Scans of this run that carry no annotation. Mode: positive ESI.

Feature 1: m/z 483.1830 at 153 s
strong (>30%): 483.1822
medium (5-30%): 480.2300 469.2310 386.1111 367.1088 363.1754 329.0601 315.0375 295.0891 283.1510 283.0899 276.0742 267.1525 267.1264 267.0998 251.1101 251.0608 250.0742 245.0764 239.1241 229.0820 225.0160 222.0670 219.0959 207.0710 205.0300 194.0755 191.0672 187.1048 184.0690 151.0416 138.0653 137.0580 135.0794 107.0407 94.0305

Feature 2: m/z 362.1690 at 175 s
strong (>30%): 181.0486 167.0696
medium (5-30%): 317.1318 300.1056 299.0902 285.1101 283.1283 283.0986 269.0838 254.0900 253.0830 251.1060 238.0569 232.0792 227.1013 225.0884 211.0756 197.0949 189.0911 182.0582 181.0856 174.0697 168.0714 166.0632 163.0753 162.0702 155.0693 151.0784 149.0585 145.0641 140.0463 137.0594 129.0694 123.0430 121.0630 107.0491

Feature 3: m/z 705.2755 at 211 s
strong (>30%): 181.0504
medium (5-30%): 343.1011 325.0899 219.1022 199.0593 182.0504 177.0909 155.0707 133.0850
weak (<5%): 409.2581 401.1604 391.2025 379.4376 379.1684 351.2132 345.1114 339.0844 335.1870 331.1228 299.1306 295.0997 289.1739 253.1100 220.1055 210.0854 195.1038 181.0022 178.0962 173.0863 167.0653 163.0780 161.0585 140.0371 137.0610 123.0491 114.1012

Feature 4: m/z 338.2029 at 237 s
strong (>30%): 338.1998 336.2261 317.1265 191.0975 167.0733 156.0608 149.0949 147.1173 136.0533 135.0820 124.0828 121.0974 112.0786 107.0841 97.0623 69.9173
medium (5-30%): 319.1865 318.1649 291.1657 198.0754 163.0773 159.0783 157.0999 143.0754 125.0952 122.0569 109.0642

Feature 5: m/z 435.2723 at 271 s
strong (>30%): 435.2709
medium (5-30%): 433.2551 433.2245 245.1368
weak (<5%): 420.0766 419.2389 417.2490 375.2440 343.1115 317.1373 293.1426 279.1169 246.1877 245.0454 243.1569 233.1419 227.1284 226.1228 207.0655 192.1065 190.1078 190.0694 179.1047 161.0884 156.0584 155.1064 149.8765 149.0925 141.0910 134.1008 132.0096 121.0630 109.0362 97.1006 85.0264 81.0309

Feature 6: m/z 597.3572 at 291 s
strong (>30%): 597.3597 595.3412 353.2304 211.0936
medium (5-30%): 595.2731 462.1445 417.1224 409.2549 409.2154 407.2374 407.2012 397.1812 373.2053 353.1937 350.2313 336.2333 333.1584 328.0133 323.1858 267.1530 267.1192 257.1334 247.1665 229.1492 227.1440 206.1665 186.1037 183.1015 177.0981 163.1111 155.1066 153.0863 149.1322 137.0563 133.0986 125.0947

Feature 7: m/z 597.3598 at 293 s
strong (>30%): 597.3610
medium (5-30%): 595.3445 595.3036 579.3512 565.8585 439.2339 437.2007 424.2009 423.1973 409.2610 409.1851 378.2007 367.2106 353.2231 347.2191 334.1370 309.1028 298.1175 289.1803 277.1382 273.1492 267.1552 245.1322 227.1283 215.1039 213.1123 211.1487 193.1594 189.1111 183.1001 171.0984 165.1311 151.1135 149.0219 125.0930 85.0576

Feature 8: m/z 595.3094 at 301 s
strong (>30%): 595.3097 593.3218
medium (5-30%): 549.3397 437.2434 435.2023 415.2458 409.2252 408.2066 407.2070 399.2281 392.2163 385.2262 379.2335 379.2066 377.1903 369.2082 368.1911 337.2495 267.1561 265.1396 227.1266 213.1184 213.0456 211.1142 209.0761 195.0991 193.1203 189.1097 183.0978 181.1142 181.0878 171.1059 157.0857 137.0634 133.1056 109.0639

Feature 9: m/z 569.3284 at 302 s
strong (>30%): 569.3291 409.2180
medium (5-30%): 567.3534 410.2180 407.2443 382.2321 381.2249 359.2432 267.1580 227.1275 217.1449 211.0951 189.1129 183.0968
weak (<5%): 567.2639 553.3051 406.2498 367.2327 346.1864 335.2217 293.2153 293.1734 291.2059 275.2031 245.1385 237.1529 223.1311 197.1322 151.1143 147.1198 125.0963 123.0784 109.0981 107.9018 97.1008 83.0494

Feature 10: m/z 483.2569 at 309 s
strong (>30%): 483.2569 239.1250
medium (5-30%): 480.2481 451.2675 295.1523 273.1665 268.1191 267.1236 245.0674 240.1245 211.0957 190.1134 189.1118 172.1102 167.1062 155.0526 153.0875 141.0755 125.0978 123.0809 97.0614
weak (<5%): 481.3129 367.1717 339.2095 299.1640 289.1874 267.0502 247.1011 218.1481 207.1372 195.0760 187.1132 165.0892 151.1146 126.1009 107.0491

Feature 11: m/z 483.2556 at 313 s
strong (>30%): 483.2568
medium (5-30%): 378.1620 353.1956 343.2368 314.1722 301.0612 296.2122 278.2093 275.1353 263.1396 249.0675 245.0266 230.2494 228.1336 227.0640 223.1529 211.0966 194.1183 193.1669 182.1235 167.1398 167.1063 159.1241 157.0922 145.0881 139.1086 125.0947 121.0652 116.0729 111.0773 111.0437 109.0657 107.0902 107.0737 99.0793 97.0319

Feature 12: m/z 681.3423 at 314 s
strong (>30%): 681.3427 679.4572 493.2397
medium (5-30%): 679.3529 664.3362 641.2859 494.2425 477.2542 437.2119 381.2003 354.2443 343.1261 335.1878 303.2038 302.0606 301.0957 299.1562 295.1712 267.1173 253.1437 227.0910 213.1077 211.0904 207.1399 191.1085 177.0398 173.0931 163.1450 163.1103 163.0713 157.0974 153.0889 149.0947 123.0843 105.0699 97.0638

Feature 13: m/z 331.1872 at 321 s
strong (>30%): 149.0595 105.0329
medium (5-30%): 295.1680 277.2105 269.2621 268.2592 264.2624 263.0986 226.1378 220.1172 199.1111 172.9881 171.1048 165.0763 161.1292 158.1050 151.1103 151.0671 150.0659 149.1266 123.0822 122.1032 121.0689 119.0839 109.0986 107.0841 105.0679 94.9831 93.0666 91.0479 85.0650 81.0682

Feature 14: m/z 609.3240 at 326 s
strong (>30%): 609.3246 607.3248
medium (5-30%): 607.3979 563.3210 481.2350 465.2382 436.2447 423.1945 421.2159 419.2000 413.2585 399.2350 383.1980 377.1859 349.2021 327.1830 312.1497 299.0767 275.0993 229.1448 227.1283 225.1120 197.0788 193.1196 189.1140 179.1057 177.1248 163.1147 161.1293 157.0858 151.1104 145.0988 139.1093 133.1034 125.0952 97.1026

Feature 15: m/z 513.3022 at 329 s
strong (>30%): 467.2591
medium (5-30%): 513.3023 511.3336 493.3188 469.2696 468.2670 413.1666 307.1943 267.1228 265.1432 258.1148 257.1756 245.1384 227.1271 223.1269 211.0928 195.1769 189.1123 167.1033 158.9877 131.0025 109.0989
weak (<5%): 502.8028 376.3094 325.1988 279.0836 275.1252 245.1015 213.1619 207.1070 179.1051 152.1033 126.0985 115.0775 115.0476 111.0459

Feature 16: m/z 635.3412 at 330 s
strong (>30%): 635.3381
medium (5-30%): 633.4319 633.3701 632.3454 591.3458 519.3209 476.2393 475.2265 448.2458 447.2364 433.2408 429.2472 411.2329 409.2186 404.2492 367.2193 352.2159 333.2277 333.2012 309.1591 259.1703 250.1090 249.1106 245.1375 241.1386 227.1237 222.1229 213.1148 195.1041 193.1236 189.1133 179.1103 163.1084 130.0742 125.0960 109.0997

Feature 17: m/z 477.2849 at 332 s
strong (>30%): 475.3237
medium (5-30%): 477.2842
weak (<5%): 475.3941 462.3120 373.1293 353.1660 345.1620 343.2961 319.2368 293.2075 289.2009 279.1237 266.1007 256.9740 239.1399 238.1493 221.1526 219.1404 216.1057 189.1128 184.0774 173.0993 165.0917 163.1197 162.9646 151.1470 147.1161 125.0965 123.0822 122.0746 121.0997 107.0821 97.0614 81.0722 81.0238

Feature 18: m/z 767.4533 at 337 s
strong (>30%): 767.4517
medium (5-30%): 765.4318 764.4023 749.4353 579.3479 577.3293 549.2651 467.2751 465.2474 451.2801 438.2141 437.2134 416.2326 407.2459 399.2431 399.1756 395.2286 389.2876 365.2076 353.2255 327.1306 314.1654 291.1991 279.1204 275.2032 251.1163 245.1388 227.1293 209.1175 208.1530 184.0691 171.0983 125.0963 123.1132 107.0841 99.0789

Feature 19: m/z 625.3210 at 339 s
strong (>30%): 623.0306 622.0284
medium (5-30%): 625.3204 558.0170 540.0045 478.9951 477.9919 331.9625
weak (<5%): 623.3400 622.4138 559.0165 541.0101 477.9417 475.9995 455.9865 437.2120 435.2365 433.9775 415.9715 413.9802 394.9758 393.9680 373.9606 333.9459 311.9397 309.2083 289.9411 285.9614 269.9369 245.9415 227.1257 221.1171 203.1413 149.0951 125.0564 93.0733

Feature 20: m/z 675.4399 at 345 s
strong (>30%): 675.4330 673.3939 639.4181 547.3328 515.3177 485.2880 453.3351 451.3215 424.2507 323.1990 314.2751 313.2727 283.1319 269.1516 249.1074 239.1457 235.1320 227.1988 227.1255 225.1270 215.1743 215.1410 209.1255 205.1217 203.1376 189.1157 185.1314 183.1061 175.1488 171.1085 167.1102 149.1340 135.1181 133.0882 119.0824 111.0796

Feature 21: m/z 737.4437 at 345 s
strong (>30%): 737.4385
medium (5-30%): 735.4294 735.3440 734.3998 609.3314 549.3376 547.3583 521.3054 517.2804 515.2909 455.2276 411.1685 410.2255 409.2222 399.2475 381.2515 379.2526 351.2085 323.1997 291.1968 275.2011 246.1430 239.1216 227.1305 221.1284 213.1112 199.1450 193.1259 189.1088 184.0702 177.0894 163.1138 153.0874 149.0942 146.0976 107.0836

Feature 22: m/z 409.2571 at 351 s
strong (>30%): 320.2586 91.0532
medium (5-30%): 407.2379 407.1755 321.2659 300.1925 298.1707 289.1638
weak (<5%): 390.2274 374.2382 369.0592 321.1719 317.2156 301.1998 273.1047 257.1913 245.0082 243.1505 213.1243 212.9615 208.1319 207.0549 181.0986 161.0636 149.0975 136.1093 135.0820 117.0514 116.1074 115.8458 111.0439 107.0863 97.1007 95.0861 87.0455 85.0908

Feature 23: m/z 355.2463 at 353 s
strong (>30%): 353.2119 324.9553 296.2949 255.0909 242.0497 227.1784 227.0403 203.1016 151.0981 139.1088 135.0820 125.0186 121.0931 107.0492 93.0686

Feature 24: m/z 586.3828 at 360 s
strong (>30%): 584.3784 583.3721
medium (5-30%): 584.2008 582.3600 558.0142 399.2398 227.1267 215.1232 203.1015 93.0696
weak (<5%): 584.5378 581.3548 503.2543 492.1433 397.2549 381.2240 358.2628 340.2184 331.1330 319.2653 295.1526 293.1871 221.1882 218.1658 198.1036 197.0791 186.1148 175.0966 155.0699 147.1191 143.1113 131.0846 125.0921 123.0425 121.0624 109.1061

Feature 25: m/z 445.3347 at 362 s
strong (>30%): 315.1780 278.2191 277.2141 233.1898 165.0898 147.0799 135.0795 133.0885 121.0635
medium (5-30%): 427.3027 420.1989 403.1568 337.1676 316.1838 277.1640 245.1015 234.1907 227.1281 218.0773 209.1148 206.1666 193.1207 177.1303 173.1111 171.0683 166.0943 163.1136 151.1078 150.0675 149.0954 136.0812 135.1180 121.0886 107.0449 93.0687 89.0576

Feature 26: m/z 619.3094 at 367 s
strong (>30%): 619.3088 558.0200 540.0063
medium (5-30%): 617.3699 565.6177 559.0178 541.0159 499.3606 478.9823 477.9911 475.9918 457.9868 455.9863 415.9732 414.9683 413.9756 395.9673 393.9701 351.9602 333.9482 331.9525 321.1683 311.9505 291.9389 290.9274 287.9476 274.9307 265.9417 247.9355 227.1263 207.1354 204.9757 195.0602 189.1143 165.0849 125.9937

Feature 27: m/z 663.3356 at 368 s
strong (>30%): 663.3351
medium (5-30%): 661.3651 563.4001 543.4329 441.2972 429.2435 381.2572 245.1380 233.1512 227.1283 223.1294 213.1167 189.1306 189.1108 184.0749 167.1089 153.1282 139.0759 95.0861
weak (<5%): 436.2082 401.2178 345.1731 339.2190 239.1861 236.1345 233.1116 229.1481 205.1558 193.1181 187.1130 179.1075 163.1477 155.0650 147.0957 125.0960 121.0628

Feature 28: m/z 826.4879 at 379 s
strong (>30%): 483.3687 314.2764 313.2749 245.1379 227.1287
medium (5-30%): 826.4879 824.5185 824.4612 823.4867 768.4459 760.9730 643.7825 605.4049 564.4391 527.2354 484.3736 441.2889 421.7112 386.1803 321.1898 283.2915 246.1429 245.0967 228.1338 223.1414 221.2386 189.1116 188.1526 184.0712 172.1041 171.1008 157.0652 141.0900 135.1144 129.0927 125.0957

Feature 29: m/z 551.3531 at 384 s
strong (>30%): 551.3541 549.3466 233.1158
medium (5-30%): 549.3013 549.2507 535.3408 391.2465 388.2429 385.1844 364.1592 363.2112 351.2075 339.2553 338.2412 315.2356 283.2208 271.2317 263.1687 261.1085 251.1241 245.2426 237.0870 219.2070 189.1370 184.9022 180.1509 167.0691 165.0885 155.1070 125.0474 123.0446 110.0680 109.1003 107.0902 99.0788 97.0653

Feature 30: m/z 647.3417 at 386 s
strong (>30%): 647.3412
medium (5-30%): 645.3942 645.3284 527.3867 487.1373 459.2780 441.3161 421.3226 408.2861 402.2539 389.2853 373.2293 333.1566 323.1898 308.0712 305.1720 277.2186 269.2448 259.1750 248.2105 243.1321 227.1260 225.0999 209.1181 191.1114 190.1134 176.0504 175.1162 167.0704 147.1198 135.0819 133.1023 133.0844 123.0800 89.0561 67.0548

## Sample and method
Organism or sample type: Homo sapiens
Acquired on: maXis
Clinical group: transplant recipients, chronic illness
Time: clinic visit
Side: Left
Material: face skin swab
Treatment: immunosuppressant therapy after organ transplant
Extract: methanol 100%
Method: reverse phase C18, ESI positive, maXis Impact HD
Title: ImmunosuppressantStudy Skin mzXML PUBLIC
